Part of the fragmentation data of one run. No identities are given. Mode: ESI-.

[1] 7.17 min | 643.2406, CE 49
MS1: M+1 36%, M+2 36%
++++ (>50%): [112.9215	112.9845	144.9655	223.0208	288.9801	350.9843	375.0176	390.9782	477.9263]
+++ (20-50%): [121.0092	152.0253	157.0767	192.0264	192.9894	207.0066	211.0536	216.0304	276.9789	279.0539	326.9893	372.9872	414.9799]

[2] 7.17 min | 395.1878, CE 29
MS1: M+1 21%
++++ (>50%): [395.1859]
++ (5-20%): [218.9839	255.9968	288.9920	356.9685]
+ (<5%): [109.0189	147.0056	216.9885	258.1582	260.0305	264.9659	265.0904	266.9768	268.9823	280.9860	290.9786	326.9866	328.9820	334.9795	340.9893	376.0140	378.9814]

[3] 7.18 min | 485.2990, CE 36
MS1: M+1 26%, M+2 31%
++++ (>50%): [113.0038	127.0395	139.1075	140.9973	170.9739	182.9788	217.0820	231.0054	248.9970	258.9926	264.9889	284.9975	291.0378	302.9811	316.9813	324.1559	328.9834	340.9855	381.9888	394.9424	445.9916]
+++ (20-50%): [322.9846]

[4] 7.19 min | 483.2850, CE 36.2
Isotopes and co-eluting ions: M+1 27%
++++ (>50%): [104.9890	111.0064	115.0741	132.9898	161.0028	189.0096	197.9911	216.9885	240.9905	248.9963	250.9939	290.9568	290.9851	293.0055	302.9737	319.0608	320.9924	332.2303	343.0167	350.9302	358.9810	399.2938]

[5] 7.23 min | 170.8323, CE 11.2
++++ (>50%): [131.0136	170.8327]
+++ (20-50%): [104.9956	120.9685	136.9338	136.9538	144.0875	145.0239	152.9927	154.9100	154.9446]
++ (5-20%): [127.0192	130.0389	142.9864]

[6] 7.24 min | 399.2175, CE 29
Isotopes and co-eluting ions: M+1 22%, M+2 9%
++++ (>50%): [399.2162]
++ (5-20%): [218.9828	254.9845	320.9933	338.9884	340.9764]
+ (<5%): [132.9897	161.0019	166.9805	204.9564	237.0083	251.0799	264.9880	284.9928	295.2292	314.9870	322.9731	332.9986	341.2198	360.9862	378.9765	382.9375]

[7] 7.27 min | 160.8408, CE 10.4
++++ (>50%): [160.8382]
+++ (20-50%): [123.0054]
++ (5-20%): [116.9040	149.0518]

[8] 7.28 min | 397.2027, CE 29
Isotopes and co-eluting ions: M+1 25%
++++ (>50%): [397.2021]
++ (5-20%): [228.9893]
+ (<5%): [163.0147	166.9954	195.0966	212.9812	220.9772	261.0560	266.9823	282.0173	290.9784	296.9962	306.9791	310.9830	337.8875	338.9880	340.9740	348.9510	356.9822	358.9724	359.0126	378.9769]

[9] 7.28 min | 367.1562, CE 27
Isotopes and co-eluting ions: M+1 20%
++++ (>50%): [367.1563]
+++ (20-50%): [328.9771]
++ (5-20%): [119.0219	126.9563	134.0361	144.8691	168.9895	178.9920	192.9555	192.9927	216.9822	234.9710	253.2137	263.9527	264.9801	278.9790	302.9780	307.1302	326.9842	348.9819	350.9816	352.1292]

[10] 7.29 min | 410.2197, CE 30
++++ (>50%): [153.8856	162.8370	192.9871	204.9887	242.9856	252.9792	264.9543	278.9846	290.9792	306.9799	352.9500	352.9818	372.9821	374.2480	390.9796]
+++ (20-50%): [114.9172	118.0097	230.0270	268.9901	324.9979	339.2031	367.1802]

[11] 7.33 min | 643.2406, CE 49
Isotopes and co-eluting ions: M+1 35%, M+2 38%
++++ (>50%): [114.9173	130.8782	131.0096	143.0320	145.9016	149.0251	157.0288	167.0671	187.0902	192.8720	197.0454	205.1216	264.9868	307.0136	332.9983	362.0133	375.0201	377.1228	416.9755	520.9836]
+++ (20-50%): [302.9519	328.9905]

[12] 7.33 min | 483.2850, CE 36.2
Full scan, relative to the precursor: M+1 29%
++++ (>50%): [115.0726	302.9851	331.2249	340.9828	399.2664	399.2909	448.3030]
+++ (20-50%): [116.9835	130.9937	160.8127	187.0482	202.9933	224.9910	225.0334	234.9919	276.9861	290.9901	310.9713	343.2298	358.9922	400.2530	400.2903]

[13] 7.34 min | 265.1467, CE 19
++++ (>50%): [265.1447]
++ (5-20%): [102.9969	150.8384	160.8434	164.9905	169.1396	194.9601	198.9949	226.8911	246.9917]
+ (<5%): [127.8644	161.0024	167.0583	178.9898	181.0529	195.9854	196.0294	197.0006	200.9940	204.9786	218.9883	228.9480]

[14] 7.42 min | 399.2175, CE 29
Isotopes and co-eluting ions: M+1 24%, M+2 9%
++++ (>50%): [399.2173]
++ (5-20%): [290.9645	340.9819]
+ (<5%): [100.9361	112.9735	118.9918	154.9935	159.0773	210.9983	216.9885	222.9853	229.9962	274.9715	290.9823	292.9418	309.9741	317.2096	341.0205	341.1776	360.9878	362.9614	378.9208]

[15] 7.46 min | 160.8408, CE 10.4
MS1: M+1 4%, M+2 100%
++++ (>50%): [160.8405]
+++ (20-50%): [118.0272]
++ (5-20%): [116.9153	118.9004]

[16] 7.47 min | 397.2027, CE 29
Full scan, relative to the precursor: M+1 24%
++++ (>50%): [397.2023]
++ (5-20%): [290.9439	340.9833	356.9768]
+ (<5%): [104.9889	157.0285	172.8618	182.9851	185.0146	196.9826	250.9871	255.0020	263.9848	270.0059	318.9716	322.0637	330.9618	332.9914	355.1520	376.9708	378.9818	380.9765]

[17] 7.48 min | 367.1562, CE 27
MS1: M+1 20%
++++ (>50%): [367.1553]
+++ (20-50%): [309.1521]
++ (5-20%): [109.0271	125.0217	183.0072	191.0272	197.0002	216.9839	232.9835	233.1537	268.1395	278.9825	290.9789	299.9263	302.9796	311.1364	312.1692	317.9852	328.9442	328.9826	329.0012	346.9937]

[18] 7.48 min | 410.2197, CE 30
++++ (>50%): [297.1548	352.9689	390.9831	392.9717]
+++ (20-50%): [104.9947	158.1304	185.0031	190.9920	227.0136	227.1663	242.9688	255.1283	262.9915	272.9947	298.1515	306.9750	321.1789	326.9892	330.9945	350.9597	374.9781	392.9453]

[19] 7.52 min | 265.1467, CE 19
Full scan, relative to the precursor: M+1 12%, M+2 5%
++++ (>50%): [265.1457]
+ (<5%): [123.0324	165.0012	190.9928	198.9888	204.9766	216.9903	240.9897	244.9756]

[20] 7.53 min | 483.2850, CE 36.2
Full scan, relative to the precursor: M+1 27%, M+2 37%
++++ (>50%): [134.0362	204.9876	242.9851	269.1937	300.9805	337.9826	340.9872	380.9843	400.2940	448.3068	449.2957]
+++ (20-50%): [115.0778	149.0561	160.1176	222.9792	229.0358	250.9846	254.9841	296.1118	344.9764	399.2908	447.3144]

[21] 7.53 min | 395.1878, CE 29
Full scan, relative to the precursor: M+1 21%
++++ (>50%): [395.1881]
++ (5-20%): [154.1868	154.9974	220.9934	232.9416	290.9790	297.1371	334.9633	336.9909]
+ (<5%): [149.0528	154.9806	225.1317	239.0564	254.9727	272.9949	291.9772	298.1081	337.9986	356.9760	376.9727	377.0012	377.8242]

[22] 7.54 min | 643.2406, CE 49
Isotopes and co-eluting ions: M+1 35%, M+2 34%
++++ (>50%): [121.0655	152.1920	245.0033	306.9444	366.9941	367.0126	377.0059	387.0167	447.0499	447.1231]
+++ (20-50%): [183.9883	228.0103	254.9717	297.1403	352.9681	379.9881	383.1836	387.3043	407.1140	423.9311	424.9771	425.9066]

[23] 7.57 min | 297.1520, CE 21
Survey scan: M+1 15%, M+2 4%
++++ (>50%): [297.1516]
+++ (20-50%): [183.0094]
++ (5-20%): [184.0151	198.0347]
+ (<5%): [119.0477	134.8921	143.0227	143.0505	170.9939	184.9625	185.0016	185.0205	193.0024	197.0282	226.0679	227.0739	233.1803	248.9814]

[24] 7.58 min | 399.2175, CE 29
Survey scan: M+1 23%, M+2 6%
++++ (>50%): [399.2199]
++ (5-20%): [340.9813	378.9815]
+ (<5%): [109.0552	116.9831	128.9658	182.9846	184.0166	193.0377	248.9703	256.9789	274.1824	276.9784	302.9863	309.9829	314.9835	323.9504	331.0230	340.0125	343.2309	359.0052	360.9788]

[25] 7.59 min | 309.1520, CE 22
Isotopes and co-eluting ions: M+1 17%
++++ (>50%): [309.1516]
++ (5-20%): [183.0075	184.0129	196.0197	197.0265	209.0209	210.0321	290.9834]
+ (<5%): [119.0484	122.9678	128.0197	178.9690	178.9917	198.0106	212.0266	216.9924	224.0320	225.0547	238.9625	240.9833	252.0793	288.9917]

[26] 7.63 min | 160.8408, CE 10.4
++++ (>50%): [160.8394]
+++ (20-50%): [118.0286]
++ (5-20%): [116.9342	120.9901]

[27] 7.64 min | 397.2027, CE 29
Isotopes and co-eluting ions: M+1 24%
++++ (>50%): [397.2037]
++ (5-20%): [216.9884	340.9738	379.9935]
+ (<5%): [188.8013	229.1403	237.0082	253.9733	259.7835	270.9855	273.0015	292.9837	310.9993	312.9507	316.9682	320.9608	337.0234	338.9870	339.9878	356.9446	358.9919	378.9431]

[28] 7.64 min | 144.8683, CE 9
++++ (>50%): [144.8662]
+++ (20-50%): [100.9577	118.0289]

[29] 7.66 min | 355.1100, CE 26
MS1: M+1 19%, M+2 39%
++++ (>50%): [297.1500]
+++ (20-50%): [298.1554]
++ (5-20%): [183.0067]
+ (<5%): [197.0278	299.1523	316.9861]

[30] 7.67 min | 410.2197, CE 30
++++ (>50%): [297.1496]
+++ (20-50%): [112.9860	179.0347	248.9923	274.9912	288.9918	297.1080	298.1346	298.1532	302.9856	304.9825	331.0000	352.9666	352.9866	372.9888	374.1719	390.9734]
++ (5-20%): [208.9868	249.0154	295.1389	342.9763	395.0112]

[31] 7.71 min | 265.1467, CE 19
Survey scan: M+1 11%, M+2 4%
++++ (>50%): [265.1455]
+ (<5%): [109.9566	116.0830	132.9924	178.9786	179.0379	206.9765	214.9887	222.0495	226.9859	246.9963	248.8439	251.2001]

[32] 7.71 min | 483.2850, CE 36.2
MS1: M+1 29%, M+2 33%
++++ (>50%): [130.9900	177.0328	266.9859	331.2247	338.9650	378.9745]
+++ (20-50%): [110.0225	115.0724	144.0151	165.0702	169.0204	268.9827	290.9718	329.2034	337.9730	366.9663	390.9587	399.2756	400.2943	409.9721	444.0006	465.0247]

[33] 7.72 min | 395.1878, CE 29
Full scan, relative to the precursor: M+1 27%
++++ (>50%): [395.1887]
+++ (20-50%): [297.1530]
++ (5-20%): [120.0838	168.0007	170.9740	173.0610	215.1124	216.9833	222.9800	228.0511	267.0271	274.9946	290.9841	297.1224	298.1538	314.9583	314.9835	328.9838	329.9414	339.0003	350.9645	358.9392]

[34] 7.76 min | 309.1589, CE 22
++++ (>50%): [183.0099]
+++ (20-50%): [184.0170	197.0255]
++ (5-20%): [119.0465	140.9808	146.9578	157.0987	170.0038	183.9893	198.0278	210.0360	211.0280	223.0054	223.0418	224.0437	225.0540	225.0685	230.9896	237.0565	239.0713	290.9775	292.9715]

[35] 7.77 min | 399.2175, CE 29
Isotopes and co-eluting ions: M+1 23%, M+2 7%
++++ (>50%): [399.2193]
++ (5-20%): [252.9930	266.9670	266.9835	292.9777	309.9886	340.9844	354.9725]
+ (<5%): [207.0117	228.9888	269.1172	280.9843	283.9887	294.9734	298.1313	316.9901	319.9802	325.0591	341.9558	342.9399	378.9399	380.9761]

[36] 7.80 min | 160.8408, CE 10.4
++++ (>50%): [160.8417]
++ (5-20%): [116.9228	118.0166	118.0305]

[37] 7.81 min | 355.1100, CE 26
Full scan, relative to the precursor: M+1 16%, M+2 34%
++++ (>50%): [297.1512]
+++ (20-50%): [183.0115	298.1557]
+ (<5%): [184.0179	198.0281	299.1481]

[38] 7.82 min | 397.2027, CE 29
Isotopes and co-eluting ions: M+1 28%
++++ (>50%): [397.2017]
++ (5-20%): [128.0266	168.9904	216.9737	290.9811	297.1493	340.9735	378.9774	380.9880]
+ (<5%): [141.0925	183.9930	194.9867	197.9852	205.0033	237.0147	317.9846	318.9798	326.9844	337.0252	356.9827	358.9838	381.0030]

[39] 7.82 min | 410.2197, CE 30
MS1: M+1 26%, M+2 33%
++++ (>50%): [297.1512]
+++ (20-50%): [298.1539]
++ (5-20%): [124.9870	137.0396	164.9852	170.9877	183.0102	222.9959	245.0195	274.1122	278.9706	296.9040	297.1016	302.9724	304.9757	352.9553	353.2004	355.1940	372.9964	374.2445	390.9796	392.9967]

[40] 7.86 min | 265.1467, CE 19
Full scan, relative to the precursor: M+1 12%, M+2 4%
++++ (>50%): [265.1458]
+ (<5%): [119.8933	142.9932	186.1435	205.0106	208.9815	246.9852]

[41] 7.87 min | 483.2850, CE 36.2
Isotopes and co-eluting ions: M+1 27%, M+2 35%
++++ (>50%): [112.9817	158.9563	171.0033	193.1346	209.1919	230.9480	266.9565	271.9776	287.9101	290.9846	298.9800	301.2128	309.9831	316.9826	322.9895	328.9823	331.2254	338.0986	422.9693	449.2533]
+++ (20-50%): [194.9853	331.2020]

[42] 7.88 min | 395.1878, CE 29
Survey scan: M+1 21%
++++ (>50%): [297.1529]
+++ (20-50%): [112.9659	176.9843	182.9930	294.9964	298.1551	306.9820	356.9760	358.9925	378.9819]
++ (5-20%): [112.0131	116.9831	139.9048	210.1656	222.9859	228.9930	262.9892	281.9291	297.1112	314.9828	328.9702	354.9600]

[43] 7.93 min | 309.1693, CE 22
++++ (>50%): [183.0114]
++ (5-20%): [184.0156	197.0252]
+ (<5%): [170.0039]

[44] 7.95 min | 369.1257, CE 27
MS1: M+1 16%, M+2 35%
++++ (>50%): [311.1661]
+++ (20-50%): [312.1703]
++ (5-20%): [183.0111	184.0164	297.1514]
+ (<5%): [197.0243	313.1585]

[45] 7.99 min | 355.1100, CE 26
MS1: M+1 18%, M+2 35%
++++ (>50%): [297.1510]
+++ (20-50%): [183.0100	298.1518]
++ (5-20%): [184.0178]
+ (<5%): [119.0456	197.0305	299.1398	299.1572]

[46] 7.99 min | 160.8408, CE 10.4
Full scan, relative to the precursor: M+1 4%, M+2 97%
++++ (>50%): [160.8390]
++ (5-20%): [118.9990	120.0043	142.9933]

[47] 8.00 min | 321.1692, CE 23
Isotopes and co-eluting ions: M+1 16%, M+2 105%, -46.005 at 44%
++++ (>50%): [265.1462]
+++ (20-50%): [184.0182]
++ (5-20%): [134.9730	183.0093	196.0141	197.0264	201.0210	207.0045	209.0256	210.0133	221.0290	222.9866	224.0256	224.0491	225.0432	234.9848	237.0540	256.9856	259.1892	259.2048	302.9846	309.0764]

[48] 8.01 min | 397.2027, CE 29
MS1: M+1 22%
++++ (>50%): [130.9902	210.9959	244.9829	254.9936	297.1505	338.9792	340.9813	376.9861]
+++ (20-50%): [183.0061	204.9878	210.9739	217.1614	223.9999	241.0083	318.9503	326.9846	339.9904	349.0077	358.9672	359.9960	370.2029	378.9758]

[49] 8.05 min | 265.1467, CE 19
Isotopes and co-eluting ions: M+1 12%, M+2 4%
++++ (>50%): [265.1454]
++ (5-20%): [177.0048]
+ (<5%): [115.8736	116.9865	118.9952	143.0091	178.9693	220.9822	246.9928]

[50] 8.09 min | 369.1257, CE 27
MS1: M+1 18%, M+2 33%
++++ (>50%): [311.1675]
+++ (20-50%): [183.0105	312.1704]
++ (5-20%): [313.1657]

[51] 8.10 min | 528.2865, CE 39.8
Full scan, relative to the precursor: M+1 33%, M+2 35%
++++ (>50%): [253.2155]
+++ (20-50%): [254.2191]
++ (5-20%): [224.0665]
+ (<5%): [152.9918	242.0782	297.1513]

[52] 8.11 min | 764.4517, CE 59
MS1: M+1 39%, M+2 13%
++++ (>50%): [297.1511]
++ (5-20%): [183.0111	298.1535	311.1660]
+ (<5%): [184.0165	299.1485]

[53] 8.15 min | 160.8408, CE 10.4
++++ (>50%): [160.8400]
++ (5-20%): [121.0284]

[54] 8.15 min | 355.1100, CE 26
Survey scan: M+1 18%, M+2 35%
++++ (>50%): [297.1522]
+++ (20-50%): [298.1532]
++ (5-20%): [183.0101]
+ (<5%): [184.0189	299.1412]

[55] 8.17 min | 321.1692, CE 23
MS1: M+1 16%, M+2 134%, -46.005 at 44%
++++ (>50%): [183.0119	209.0929	265.1460]
+++ (20-50%): [134.9766	139.0367	170.0026	170.9851	184.0163	195.0017	197.0215	199.1668	209.0259	210.0379	210.0931	224.0480	237.0563	253.0818	259.2084	260.2095	266.1017	293.1191	302.9846]

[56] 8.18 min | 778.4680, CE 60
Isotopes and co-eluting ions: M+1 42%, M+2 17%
++++ (>50%): [311.1664]
++ (5-20%): [183.0103	312.1693	313.1652]
+ (<5%): [297.1515]

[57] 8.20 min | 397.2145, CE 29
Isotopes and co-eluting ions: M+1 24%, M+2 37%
++++ (>50%): [122.9761	340.9834]
+++ (20-50%): [128.0669	211.0389	234.1814	332.9958	338.9856	378.9757	380.9825]
++ (5-20%): [193.0742	212.9960	229.0305	242.9877	267.9902	290.9789	317.9915	320.9594	327.9861	330.9726	339.0074	360.9813	376.9795]

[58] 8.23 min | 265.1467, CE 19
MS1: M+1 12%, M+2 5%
++++ (>50%): [265.1454]
++ (5-20%): [226.9923]
+ (<5%): [118.0097	121.0264	145.0198	148.8521	178.9863	180.9864	183.0119	203.0082	206.9866	209.0204	216.9888	222.1065	228.9880	230.8837	246.9963	247.0182]

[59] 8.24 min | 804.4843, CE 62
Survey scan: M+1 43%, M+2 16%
++++ (>50%): [311.1668]
+++ (20-50%): [312.1698]
++ (5-20%): [183.0106	313.1678]

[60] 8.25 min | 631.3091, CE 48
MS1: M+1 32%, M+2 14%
++++ (>50%): [297.1512	311.1672]
+++ (20-50%): [183.0101	312.1710]
++ (5-20%): [184.0127	298.1538	312.1433	313.1664]
+ (<5%): [250.9854	299.1489	314.1718	337.0265	364.9806	388.9789	388.9922	396.9911	402.9748]

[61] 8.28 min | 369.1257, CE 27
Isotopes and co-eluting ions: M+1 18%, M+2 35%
++++ (>50%): [311.1676]
+++ (20-50%): [312.1696]
++ (5-20%): [183.0115	313.1666]
+ (<5%): [184.0169]

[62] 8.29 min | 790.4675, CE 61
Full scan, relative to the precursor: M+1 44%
++++ (>50%): [297.1505]
+++ (20-50%): [298.1560	311.1667]
++ (5-20%): [183.0114	184.0195	299.1471	312.1694	325.1837]

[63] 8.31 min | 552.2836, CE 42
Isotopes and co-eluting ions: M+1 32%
++++ (>50%): [279.2314]
+++ (20-50%): [277.2152]
++ (5-20%): [224.0666	278.2188	280.2339]
+ (<5%): [152.9955	168.0417]

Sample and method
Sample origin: Homo sapiens
MS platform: Agilent 6550 QTOF
Method: RPLC negative mode
Clinical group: unexplained infertility
Material: follicular fluid
Sample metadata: sample source: Follicular fluid; fertility status: UI
Dataset: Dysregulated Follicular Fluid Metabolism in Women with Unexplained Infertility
